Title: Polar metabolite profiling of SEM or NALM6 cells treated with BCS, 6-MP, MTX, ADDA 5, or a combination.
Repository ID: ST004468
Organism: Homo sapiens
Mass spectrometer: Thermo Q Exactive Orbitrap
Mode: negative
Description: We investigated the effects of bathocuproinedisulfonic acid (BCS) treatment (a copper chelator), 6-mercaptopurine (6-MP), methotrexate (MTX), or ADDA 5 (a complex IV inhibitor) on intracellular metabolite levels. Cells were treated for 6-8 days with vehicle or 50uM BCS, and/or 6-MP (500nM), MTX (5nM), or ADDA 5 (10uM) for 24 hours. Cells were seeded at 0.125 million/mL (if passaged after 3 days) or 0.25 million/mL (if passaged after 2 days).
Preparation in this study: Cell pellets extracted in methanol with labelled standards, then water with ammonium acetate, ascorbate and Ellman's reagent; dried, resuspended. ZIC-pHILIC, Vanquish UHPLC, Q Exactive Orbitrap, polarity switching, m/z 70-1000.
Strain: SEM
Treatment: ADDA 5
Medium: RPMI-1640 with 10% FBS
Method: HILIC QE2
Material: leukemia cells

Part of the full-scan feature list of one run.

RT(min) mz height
5.57 395.007 4.4e6
5.57 257.955 4.3e6
5.57 394.915 2.7e6
5.57 88.106 2.6e6
5.59 394.992 1.9e7
5.59 394.751 5.7e6
5.59 257.993 2.1e7
5.59 277.990 8.8e6
5.59 215.995 7.5e6
5.59 226.009 5.4e6
5.59 152.986 2.9e6
5.62 394.965 2.8e9
5.62 306.985 1.0e9
5.62 790.941 5.2e8
5.62 153.998 3.8e8
5.62 87.885 2.4e7
5.62 87.884 8.1e6
5.62 205.975 3.9e6
5.62 76.748 2.4e6
5.64 276.987 7.1e7
5.64 278.983 7.4e6
5.64 261.216 4.0e6
5.64 110.992 8.1e7
5.64 139.991 3.0e7
5.64 200.018 2.9e7
5.64 395.173 7.3e6
5.64 154.964 6.5e6
5.64 321.985 2.2e6
5.66 397.963 3.7e7
5.66 398.956 6.0e6
5.69 394.944 1.7e7
5.69 153.993 1.2e7
5.69 153.994 1.2e7
5.69 199.983 8.6e6
5.69 106.997 7.0e6
5.69 243.990 4.0e6
5.69 198.003 4.0e6
5.69 234.985 3.5e6
5.69 229.016 2.9e6
5.71 124.000 1.1e7
5.71 204.979 9.5e6
5.71 394.923 3.6e6
5.71 257.955 3.6e6
5.71 261.989 2.1e6
5.74 139.987 3.8e6
5.74 258.008 3.6e6
5.74 164.019 3.2e6
5.74 395.015 2.8e6
5.74 307.009 2.2e6
5.76 233.977 2.4e6
5.76 257.870 8.4e6
5.76 413.084 3.7e6
5.76 242.005 2.4e6
5.80 364.991 6.7e6
5.81 176.985 2.1e6
5.83 258.095 4.1e6
5.83 198.015 3.5e6
5.86 228.013 2.3e7
5.86 121.001 3.8e6
5.88 257.868 2.4e6
5.88 257.875 2.4e6
5.90 269.039 4.9e6
5.91 181.993 2.3e7
5.91 164.990 4.4e6
5.91 137.106 3.2e6
5.93 138.003 3.0e7
5.93 130.089 5.6e6
5.93 258.978 2.8e6
5.98 167.006 3.0e6
6.00 274.000 4.1e6
6.03 272.002 3.3e6
6.03 380.986 2.6e6
6.08 110.992 1.6e7
6.08 153.994 2.5e6
6.10 367.007 3.5e6
6.10 99.009 3.1e6
6.12 586.993 3.4e6
6.15 351.012 2.6e6
6.17 111.010 7.5e6
6.22 391.033 6.7e6
6.22 147.031 5.5e6
6.22 145.015 3.5e6
6.24 83.014 2.3e6
6.27 129.021 2.9e7
6.27 143.000 1.3e7
6.27 111.010 9.6e6
6.27 99.009 7.3e6
6.27 190.037 4.8e6
6.27 102.020 2.8e6
6.29 173.010 1.2e7
6.29 112.990 5.2e6
6.29 85.029 4.7e6
6.29 347.026 3.3e6
6.29 409.043 2.4e6
6.34 233.031 4.4e6
6.44 759.972 3.5e6
6.48 555.021 2.5e6
6.51 758.969 9.9e6
6.51 245.015 6.4e6
6.51 111.010 4.5e6
6.51 217.021 3.3e6
6.58 275.013 3.8e7
6.58 138.003 8.9e6
6.63 362.993 2.1e7
6.63 335.017 3.9e6
6.73 726.996 4.0e6
7.10 394.965 2.1e8
7.10 257.981 4.9e7
7.10 306.985 4.5e7
7.10 790.941 1.7e7
7.10 138.987 7.3e6
7.10 152.990 5.3e6
7.10 229.987 4.4e6
7.10 276.987 3.2e6
7.10 260.993 2.9e6
7.14 355.052 2.6e6
7.15 163.026 3.5e6
7.20 323.062 2.5e6
7.22 114.057 4.6e6
7.22 128.037 2.1e6
7.24 364.991 9.6e7
7.24 321.001 3.8e6
7.25 173.010 3.1e7
7.25 75.009 1.7e7
7.25 249.062 1.1e7
7.25 274.000 1.0e7
7.25 172.026 7.0e6
7.25 101.025 6.8e6
7.25 111.010 5.1e6
7.25 141.021 4.5e6
7.25 165.068 4.3e6
7.25 119.036 4.1e6
7.25 153.068 3.9e6
7.25 335.062 3.5e6
7.25 230.011 3.4e6
7.25 124.000 3.4e6
7.25 121.001 3.3e6
7.25 231.051 3.1e6
7.25 89.024 2.7e6
7.25 165.998 2.5e6
7.25 123.058 2.3e6
7.27 304.068 3.7e6
7.29 431.095 3.9e6
7.34 115.005 2.1e7
7.34 99.009 2.8e6
7.37 257.981 1.4e7
7.37 390.037 4.2e6
7.37 333.019 3.2e6
7.37 289.029 3.1e6
7.39 391.033 1.7e7
7.39 191.021 4.9e7
7.39 129.021 3.6e7
7.39 383.047 1.1e7
7.39 85.029 3.0e6
7.39 275.997 2.2e6
7.42 105.020 1.2e7
7.47 261.062 2.5e7
7.49 305.032 7.1e6
7.49 180.068 2.3e6
7.51 171.031 8.1e6
7.51 190.095 3.3e6
7.54 105.020 5.6e7
7.56 219.032 1.7e7
7.56 218.036 4.3e6
7.59 375.074 3.2e6
7.69 323.062 4.1e6
7.73 257.031 2.7e6
7.81 206.031 2.6e6
7.91 130.016 2.6e7
7.91 190.037 1.9e7
7.91 147.031 5.5e6
7.91 87.009 2.3e6
7.93 88.004 3.9e6
8.00 363.038 6.2e6
8.01 381.048 3.0e6
8.03 103.004 2.2e7
8.10 334.047 1.2e7
8.10 335.043 4.5e7
8.18 201.052 2.9e7
8.18 173.010 4.1e6
8.20 365.993 7.1e6
8.22 337.058 1.1e7
8.22 336.062 3.0e6
8.24 394.966 1.6e8
8.24 257.981 4.7e7
8.24 306.986 3.2e7
8.24 229.987 2.6e6
8.24 364.991 2.1e6
8.25 306.052 1.1e7
8.25 245.043 5.3e6
8.27 308.067 3.5e6
8.27 341.018 2.1e6
8.27 163.026 1.7e8
8.27 165.041 8.8e7
8.27 103.004 7.2e7
8.27 307.048 4.2e7
8.27 309.063 1.6e7
8.27 327.057 3.3e6
8.27 263.058 2.4e6
8.29 320.998 2.7e6
8.30 135.031 3.2e8
8.30 279.053 5.8e7
8.30 75.009 4.8e6
8.32 278.057 1.4e7
8.37 87.009 2.9e6
8.39 281.051 2.4e6
8.42 309.046 4.7e6
8.44 88.040 2.5e6
8.47 289.037 3.8e6
8.49 317.032 2.8e6
8.49 145.008 2.5e6
8.52 363.038 5.0e6
8.52 144.008 2.8e6
8.54 345.027 5.3e6
8.54 299.022 3.7e6
8.54 145.015 1.2e9
8.54 115.005 4.5e7
8.54 87.009 1.4e7
8.54 71.014 8.6e6
8.54 320.062 2.5e6
8.57 191.021 3.7e7
8.57 129.021 2.6e7
8.57 291.036 1.7e7
8.57 337.041 8.9e6
8.57 180.992 4.1e6
8.59 391.033 1.4e7
8.59 383.047 4.4e6
8.59 145.061 3.9e6
8.59 390.036 3.4e6
8.61 143.000 2.9e6
8.69 226.997 2.5e6
8.71 201.052 8.8e6
8.71 231.062 5.1e6
8.71 141.032 2.5e6
8.73 365.053 7.1e6
8.74 161.010 3.3e6
8.76 337.058 2.2e6
8.78 309.063 2.7e6
8.79 195.052 3.3e6
8.81 165.041 1.7e8
8.81 339.074 4.1e7
8.81 338.078 1.0e7
8.83 394.965 4.2e7
8.83 306.985 9.2e6
8.83 257.981 8.7e6
8.88 371.019 3.1e6
8.88 151.005 2.4e6
8.90 265.056 8.6e6
8.91 169.015 4.6e6
8.98 343.042 4.4e6
8.98 435.078 2.3e6
9.03 119.036 2.7e6
9.05 394.965 4.8e7
9.05 306.985 8.6e6
9.05 257.981 8.3e6
9.07 245.030 2.9e6
9.08 71.014 2.3e6
9.10 375.037 6.9e6
9.10 101.025 6.5e6
9.10 119.036 4.2e6
9.10 94.980 3.0e6
9.13 87.009 2.2e7
9.15 124.009 5.0e6
9.15 71.014 3.9e6
9.18 175.030 1.2e8
9.18 145.063 1.1e7
9.23 115.005 1.2e8
9.23 175.086 1.1e7
9.23 174.018 5.1e6
9.23 85.029 2.6e6
9.27 175.026 3.3e9
9.27 351.057 4.9e7
9.27 373.039 8.9e6
9.27 113.026 7.7e6
9.27 99.009 2.8e6
9.30 87.009 3.4e7
9.30 331.072 4.6e6
9.30 86.001 2.2e6
9.32 175.087 1.2e7
9.37 359.043 2.0e7
9.37 261.072 8.8e6
9.37 358.046 5.2e6
9.37 182.010 2.1e6
9.40 175.018 2.1e7
9.40 174.965 8.7e6
9.40 127.005 8.3e6
9.45 175.031 5.8e7
9.45 381.981 2.5e6
9.46 327.047 2.3e6
9.47 277.056 8.6e6
9.52 375.038 6.1e6
9.52 305.051 3.1e6
9.54 129.021 1.9e7
9.54 367.052 1.6e7
9.54 85.029 2.7e6
9.54 393.048 2.3e6
9.57 111.010 2.7e6
9.59 138.021 6.7e6
9.59 368.055 2.2e6
9.62 146.047 1.2e8
9.62 128.037 2.6e7
9.62 102.056 3.7e6
9.66 309.019 4.7e6
9.69 96.969 6.3e6
9.69 244.059 2.3e6
9.71 182.059 5.8e6
9.71 323.062 2.1e6
9.76 174.042 6.8e6
9.79 261.073 2.9e6
9.81 132.031 5.4e6
9.88 503.055 3.5e7
9.88 153.998 3.0e7
9.88 304.061 1.9e7
9.88 506.058 5.1e6
9.90 307.065 2.5e6
9.91 75.009 1.4e7
9.93 435.078 1.0e7
9.93 197.987 2.8e7
9.93 171.007 8.0e6
9.98 75.009 1.6e7
9.98 431.077 5.6e6
10.00 475.066 4.3e6
10.01 87.009 1.1e7
10.10 394.965 1.0e8
10.10 257.981 3.3e7
10.10 306.985 2.1e7
10.10 385.062 6.8e6
10.10 138.987 4.6e6
10.10 85.029 4.1e6
10.10 152.990 3.6e6
10.10 426.022 3.2e6
10.10 169.993 3.1e6
10.10 229.987 3.0e6
10.10 135.031 2.4e6
10.10 83.014 2.4e6
10.13 164.057 1.4e7
10.15 71.014 2.3e6
10.18 87.009 3.7e7
10.20 606.075 8.2e6
10.20 83.014 4.0e6
10.22 277.943 9.9e6
10.25 89.024 2.3e6
10.27 165.041 1.6e7
10.27 101.025 1.0e7
10.27 383.047 8.8e6
10.27 71.014 3.5e6
10.30 147.031 1.1e8
10.30 191.021 9.9e7
10.30 129.021 8.6e7
10.30 87.009 5.1e7
10.30 99.009 1.2e7
10.30 419.068 1.2e7
10.30 85.029 9.2e6
10.30 83.014 5.2e6
10.30 117.021 3.0e6
10.32 401.057 1.5e7
10.32 209.031 3.3e7
10.32 409.043 2.2e7
10.32 111.010 1.8e7
10.32 427.054 1.6e7
10.32 391.033 9.6e6
10.32 426.955 7.2e6
10.32 408.047 5.4e6
10.32 390.036 2.8e6
10.34 426.057 4.1e6
10.37 75.009 1.3e7
10.37 89.024 2.2e6
10.40 87.009 4.6e7
10.44 75.009 2.9e7
10.46 425.038 7.9e6
10.46 407.028 7.9e6
10.47 406.031 2.2e6
10.49 163.026 3.4e7
10.49 207.015 3.0e7
10.54 423.023 1.4e7
10.54 415.037 3.6e6
10.54 245.971 3.5e6
10.54 422.026 3.4e6
10.57 75.009 2.7e7
10.66 394.965 1.2e7
10.66 306.985 2.1e6
10.69 302.052 2.2e6
10.72 105.020 1.8e7
10.74 393.012 4.0e6
10.74 94.981 2.9e6
10.77 179.057 1.2e7
10.77 395.027 2.4e6
10.79 105.020 1.9e7
10.79 133.016 1.3e7
10.79 177.005 2.5e6
10.81 363.001 2.5e6
10.86 345.058 2.2e6
10.86 273.073 4.3e6
10.89 394.965 1.5e7
10.89 306.985 3.2e6
10.89 257.981 2.4e6
10.91 173.010 2.5e6
11.01 394.965 1.1e8
11.01 257.981 2.5e7
11.01 306.985 2.0e7
